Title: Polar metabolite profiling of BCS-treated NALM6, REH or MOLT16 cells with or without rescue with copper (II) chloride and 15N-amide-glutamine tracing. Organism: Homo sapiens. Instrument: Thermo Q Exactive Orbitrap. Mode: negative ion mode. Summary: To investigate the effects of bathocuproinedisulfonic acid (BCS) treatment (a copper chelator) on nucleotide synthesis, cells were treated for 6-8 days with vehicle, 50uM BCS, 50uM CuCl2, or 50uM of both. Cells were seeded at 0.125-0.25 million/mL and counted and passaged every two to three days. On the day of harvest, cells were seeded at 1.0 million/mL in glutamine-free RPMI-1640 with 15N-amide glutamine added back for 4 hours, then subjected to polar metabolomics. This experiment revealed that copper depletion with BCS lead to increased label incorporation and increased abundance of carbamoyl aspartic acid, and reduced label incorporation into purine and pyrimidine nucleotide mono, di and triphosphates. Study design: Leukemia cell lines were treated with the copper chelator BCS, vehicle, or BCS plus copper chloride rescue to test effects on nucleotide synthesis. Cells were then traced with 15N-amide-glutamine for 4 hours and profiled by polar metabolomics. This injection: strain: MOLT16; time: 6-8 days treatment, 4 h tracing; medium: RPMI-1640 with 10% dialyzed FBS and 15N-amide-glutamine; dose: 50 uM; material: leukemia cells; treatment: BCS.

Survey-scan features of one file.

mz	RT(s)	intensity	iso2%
379.754	104	1.4e5	-
766.542	105	2.1e6	-
339.200	105	1.0e6	-
746.515	105	8.7e5	-
764.525	105	4.4e5	-
626.273	105	4.2e5	-
774.545	105	3.8e5	-
536.506	105	3.3e5	-
328.287	105	3.2e5	-
456.275	105	2.1e5	-
808.515	105	1.7e5	-
499.381	105	1.5e5	-
912.570	105	1.4e5	-
697.293	105	1.4e5	-
298.944	106	6.8e5	-
268.984	106	1.5e5	-
311.169	106	2.2e6	-
748.530	106	1.3e6	-
870.588	106	8.5e5	-
866.557	106	3.1e5	-
422.763	106	3.1e5	-
448.138	106	2.7e5	-
894.588	106	2.5e5	-
872.600	106	2.3e5	-
473.283	106	1.6e5	-
353.201	106	1.5e5	-
340.204	107	2.0e5	-
265.149	108	1.5e6	-
750.546	108	1.5e6	24
842.557	108	1.4e6	-
868.573	108	9.4e5	-
269.249	108	7.1e5	-
224.003	108	6.5e5	-
290.991	108	2.8e5	-
228.023	108	2.7e5	-
279.161	108	2.7e5	-
336.328	108	2.7e5	-
378.806	108	2.3e5	-
229.018	108	2.0e5	-
154.997	108	2.0e5	-
235.171	108	1.6e5	-
267.233	108	1.5e5	-
154.985	108	1.5e5	-
281.249	109	9.9e5	-
447.135	109	9.5e5	-
297.154	109	7.7e5	-
365.990	109	3.1e5	-
347.035	109	2.2e6	5
821.576	109	2.2e6	7
792.541	109	2.1e6	-
308.982	109	1.3e6	-
378.982	109	9.1e5	-
391.025	109	8.0e5	-
378.987	109	6.3e5	-
854.594	109	4.1e5	-
244.009	109	4.1e5	-
826.562	109	4.0e5	-
724.525	109	3.6e5	-
105.752	109	3.3e5	-
337.013	109	2.5e5	-
780.577	109	2.4e5	-
456.965	109	2.4e5	-
303.234	109	2.2e5	-
892.572	109	2.2e5	-
840.540	109	2.0e5	-
236.106	109	1.9e5	-
91.178	109	1.7e5	-
227.017	109	1.7e5	-
673.482	109	1.6e5	-
277.991	109	1.6e5	-
325.167	109	1.6e5	-
537.510	109	1.5e5	-
382.998	110	2.3e5	-
289.024	110	1.6e5	-
846.588	111	1.2e6	-
275.980	111	1.0e6	-
843.560	111	7.9e5	-
778.561	111	5.3e5	-
819.560	111	4.9e5	-
871.592	111	4.9e5	-
795.559	111	4.3e5	-
806.558	111	4.1e5	-
410.979	111	3.3e5	-
575.853	111	2.3e5	-
253.218	111	2.2e5	-
297.244	111	2.1e5	-
896.603	111	2.0e5	-
830.587	111	1.9e5	-
311.296	111	1.8e5	-
299.260	111	1.8e5	-
270.253	111	1.7e5	-
740.511	111	1.7e5	-
223.135	111	1.6e5	-
277.145	111	1.5e5	-
289.981	111	1.4e5	-
248.081	112	8.5e5	-
228.015	112	2.0e6	-
408.981	112	1.2e6	-
335.010	112	1.2e6	-
241.218	112	8.9e5	-
260.993	112	8.9e5	12
828.578	112	8.3e5	-
199.172	112	7.0e5	-
848.603	112	5.5e5	-
852.578	112	3.2e5	-
94.754	112	2.8e5	-
426.988	112	2.8e5	-
257.990	112	2.5e5	-
388.062	112	2.2e5	-
742.541	112	2.2e5	-
738.509	112	2.1e5	-
150.016	112	2.0e5	-
363.979	112	1.9e5	-
249.187	112	1.9e5	-
168.985	112	1.8e5	-
784.536	112	1.7e5	-
279.234	112	1.6e5	-
353.975	112	1.5e5	-
832.985	112	1.4e5	-
227.203	113	1.1e6	-
423.027	113	9.2e5	-
422.974	113	6.9e5	-
259.985	113	5.6e5	-
422.959	113	2.9e5	-
334.002	113	2.1e5	-
416.948	113	1.5e5	-
349.009	113	2.3e6	13
364.986	113	1.9e6	-
180.014	113	1.1e6	-
793.544	113	1.0e6	-
818.557	113	9.7e5	-
794.555	113	8.6e5	-
763.562	113	7.7e5	-
420.034	113	6.1e5	-
336.022	113	4.9e5	-
151.982	113	4.7e5	-
212.003	113	4.6e5	-
485.993	113	4.5e5	-
798.250	113	4.4e5	-
350.013	113	3.7e5	-
305.019	113	3.7e5	-
122.993	113	3.7e5	-
366.982	113	3.3e5	-
179.018	113	3.2e5	-
806.593	113	2.8e5	-
226.030	113	2.8e5	-
213.187	113	2.7e5	-
271.228	113	2.4e5	-
269.140	113	2.3e5	-
318.999	113	2.1e5	-
193.161	113	1.9e5	-
575.351	113	1.7e5	-
285.208	113	1.5e5	-
145.016	113	1.5e5	-
229.987	113	1.4e5	-
265.029	115	1.2e6	-
379.210	115	1.8e5	-
276.988	115	1.2e6	-
352.972	115	8.6e5	-
844.570	115	5.8e5	-
829.581	115	4.1e5	-
168.968	115	4.0e5	-
185.970	115	3.9e5	-
239.130	115	3.2e5	-
506.979	115	2.9e5	-
554.290	115	2.6e5	-
409.985	115	2.6e5	-
426.999	115	2.6e5	-
135.988	115	2.4e5	-
269.213	115	2.4e5	-
552.275	115	2.1e5	-
108.005	115	2.1e5	-
223.029	115	2.0e5	-
213.080	115	2.0e5	-
241.182	115	1.8e5	-
309.985	115	1.8e5	-
195.140	115	1.8e5	-
473.075	115	1.7e5	-
225.011	115	1.6e5	-
316.011	115	1.4e5	-
392.029	115	1.4e5	-
225.928	115	1.4e5	-
528.274	116	7.0e5	-
379.198	116	2.8e5	-
239.061	116	1.8e5	-
764.565	116	4.1e5	-
135.032	116	3.8e5	-
423.222	116	3.5e5	-
154.964	116	1.7e5	-
278.984	116	1.7e5	-
277.182	116	1.6e5	-
255.197	116	1.5e5	-
393.023	118	3.9e5	-
856.608	118	2.8e5	-
226.031	118	2.0e5	-
551.958	118	1.5e5	-
548.968	119	1.2e6	-
456.975	119	8.7e5	-
258.008	119	6.2e5	-
349.978	119	5.7e5	-
352.982	119	3.1e5	-
158.128	119	3.0e5	-
185.156	119	3.0e5	-
458.971	119	3.0e5	-
845.575	119	2.9e5	-
639.901	119	2.8e5	-
249.150	119	2.1e5	-
83.025	119	1.8e5	-
549.961	120	1.9e6	-
251.484	120	2.3e5	-
135.031	121	4.4e5	-
482.255	121	4.1e5	-
210.042	121	3.4e5	-
332.976	121	2.6e5	-
153.993	121	2.2e5	-
211.135	121	1.7e5	-
181.993	121	1.6e5	-
498.290	122	2.2e5	-
228.024	122	2.0e5	-
171.141	122	1.0e6	-
138.004	122	2.9e5	-
503.975	122	2.8e5	-
457.978	122	2.1e5	-
500.279	122	2.0e5	-
154.986	122	1.6e5	-
286.066	122	1.6e5	-
333.092	124	1.2e6	-
422.760	124	2.2e5	-
379.198	124	2.1e5	-
423.222	124	2.0e5	-
584.358	125	5.0e5	-
192.050	125	1.5e6	-
556.327	125	3.8e5	-
205.161	125	3.0e5	-
199.135	125	1.9e5	-
857.520	125	1.5e5	-
804.578	125	1.4e5	-
289.102	126	3.7e5	-
334.096	126	2.4e5	-
143.109	127	1.4e6	-
165.042	127	7.9e5	-
242.053	127	7.5e5	-
233.156	127	2.7e5	-
582.343	127	2.0e5	-
213.151	127	1.6e5	-
272.051	128	7.7e5	-
316.040	128	7.4e5	-
591.944	128	2.1e5	-
221.083	128	2.1e5	-
153.992	128	1.6e5	-
211.099	128	1.6e5	-
425.005	129	5.6e5	-
279.045	129	2.8e5	-
332.072	129	2.7e5	-
334.032	129	2.1e5	-
376.062	131	4.3e5	-
272.063	131	1.8e6	-
378.023	131	1.1e6	-
284.051	131	5.9e5	-
123.017	131	3.6e5	-
212.013	131	3.6e5	-
226.182	131	2.7e5	-
771.058	131	2.6e5	-
228.024	131	1.5e5	-
153.014	131	1.5e5	-
350.016	131	1.4e5	-
151.011	132	7.9e5	-
243.180	132	4.5e5	-
165.032	132	1.9e5	-
185.120	132	1.8e5	-
182.039	132	1.6e5	-
448.308	132	1.5e5	-
254.053	134	6.4e5	-
457.054	134	5.7e5	-
770.056	134	5.6e5	-
135.032	134	4.4e5	-
152.019	134	2.8e5	-
197.997	134	2.4e5	-
393.981	135	3.3e5	-
268.073	135	1.5e6	-
129.094	135	1.3e6	-
322.074	135	1.4e5	-
348.047	136	3.5e5	-
366.064	136	1.9e5	-
295.899	137	3.7e5	-
350.016	137	1.5e5	-
297.896	137	1.5e5	-
228.161	138	4.6e5	-
217.043	138	1.4e5	-
807.560	140	1.6e5	-
171.104	141	5.4e5	-
648.983	141	3.9e5	-
228.024	141	1.6e5	-
145.016	141	1.5e5	-
106.042	141	1.5e5	-
504.073	141	1.4e5	-
547.079	143	4.3e5	-
95.980	143	4.1e5	-
163.078	143	3.1e5	-
570.041	143	2.4e5	-
164.060	143	2.2e5	-
204.079	143	1.9e5	-
647.990	144	7.7e5	-
561.971	144	1.4e5	-
503.983	144	5.7e5	-
458.068	144	5.1e5	-
527.035	144	2.7e5	-
276.012	144	2.6e5	-
246.089	144	2.1e5	-
318.986	144	1.9e5	-
428.057	144	1.5e5	-
107.993	144	1.4e5	-
491.053	144	1.4e5	-
141.984	146	1.8e6	-
126.997	146	1.4e6	-
236.003	146	1.3e6	-
192.014	146	9.4e5	-
143.981	146	7.6e5	-
277.029	146	7.3e5	-
197.013	146	6.4e5	-
279.993	146	4.5e5	-
128.994	146	4.5e5	-
703.997	146	3.3e5	-
206.058	146	3.2e5	-
255.061	146	2.9e5	-
267.063	146	2.3e5	-
214.146	146	2.1e5	-
170.997	146	2.1e5	-
285.995	146	2.0e5	-
185.029	146	1.9e5	-
334.051	147	9.1e5	-
518.052	147	1.0e6	-
253.047	147	1.0e6	-
127.986	147	8.0e5	-
274.003	147	6.3e5	-
153.024	147	5.8e5	-
111.058	147	5.7e5	-
584.111	147	4.9e5	-
229.024	147	4.7e5	-
561.149	147	4.0e5	-
157.088	147	3.7e5	-
193.026	147	3.6e5	-
86.025	147	3.3e5	-
213.965	147	3.3e5	-
396.034	147	3.1e5	-
173.119	147	2.9e5	-
267.099	147	2.8e5	-
526.166	147	2.8e5	-
129.058	147	2.6e5	-
677.052	147	2.3e5	-
82.030	147	2.1e5	-
312.996	147	1.7e5	-
323.035	147	1.7e5	-
699.497	147	1.7e5	-
463.048	147	1.7e5	-
254.699	147	1.6e5	-
232.025	147	1.5e5	-
261.089	147	1.5e5	-
385.035	147	1.4e5	-
497.094	148	1.2e6	-
491.106	148	7.5e5	-
515.982	148	3.1e5	-
277.010	148	1.9e5	-
134.050	148	1.1e6	-
105.047	148	1.0e6	-
167.048	148	1.0e6	-
122.027	148	1.0e6	-
117.048	148	9.9e5	-
109.042	148	9.6e5	-
137.037	148	9.2e5	-
112.042	148	8.7e5	-
95.025	148	7.8e5	-
150.045	148	7.5e5	-
94.030	148	7.4e5	-
106.018	148	6.7e5	-
93.046	148	6.6e5	-
139.053	148	6.1e5	-
140.037	148	5.8e5	-
108.066	148	4.1e5	-
119.027	148	3.7e5	-
339.084	148	2.9e5	-
107.026	148	2.9e5	-
513.068	148	2.6e5	-
744.557	148	2.6e5	-
238.050	148	2.4e5	-
166.065	148	2.3e5	-
260.050	148	2.2e5	-
91.030	148	2.1e5	-
501.666	148	2.0e5	-
185.988	148	1.8e5	-
448.139	148	1.8e5	-
138.987	148	1.7e5	-
350.985	148	1.7e5	-
361.152	148	1.7e5	-
85.030	148	1.4e5	-
774.546	151	2.5e5	-
477.036	151	1.6e5	-
201.983	151	1.4e5	-
135.053	153	1.6e6	-
147.058	153	1.2e6	-
